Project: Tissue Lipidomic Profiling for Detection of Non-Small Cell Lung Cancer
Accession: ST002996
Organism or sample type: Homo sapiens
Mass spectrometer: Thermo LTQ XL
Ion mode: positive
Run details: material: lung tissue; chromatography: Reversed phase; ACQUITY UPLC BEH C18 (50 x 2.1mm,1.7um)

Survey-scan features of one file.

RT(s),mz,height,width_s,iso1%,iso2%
834,536.438,8.1e5,7,-,-
834,932.745,7.7e5,8,-,-
834,936.766,7.0e5,21,-,-
835,764.639,8.3e6,12,47,17
835,1130.295,5.4e6,6,109,-
835,848.637,4.6e6,6,56,-
835,771.717,3.5e6,5,35,-
835,264.268,2.9e6,5,-,-
835,934.772,2.5e6,5,-,-
835,536.576,2.3e6,10,34,-
835,688.600,1.8e6,6,-,-
835,614.623,1.4e6,6,-,-
835,598.577,1.4e6,23,41,-
835,910.748,1.3e6,8,-,-
835,712.606,8.9e5,12,-,-
835,954.774,8.8e5,20,-,-
835,922.770,8.5e5,5,52,-
835,303.232,8.0e5,7,-,-
835,748.542,7.6e5,7,-,-
835,978.775,7.4e5,9,-,-
837,828.684,7.0e6,6,-,-
837,854.699,6.1e6,6,42,-
837,620.634,3.2e6,5,-,-
837,739.626,2.5e6,12,-,-
837,976.765,2.4e6,7,-,-
837,708.697,2.2e6,5,-,-
837,687.568,1.8e6,8,-,-
837,628.374,1.7e6,31,-,-
837,858.692,1.7e6,9,48,-
837,792.671,1.6e6,24,63,-
837,870.746,8.3e5,8,-,-
838,689.643,8.2e6,7,45,-
838,367.336,7.1e6,8,33,-
838,896.634,5.2e6,8,63,17
838,647.576,3.1e6,6,47,-
838,319.227,1.6e6,10,-,-
838,706.613,9.5e5,8,-,-
838,734.569,9.5e5,16,-,-
838,787.668,9.4e5,12,50,-
838,279.232,7.6e5,6,-,-
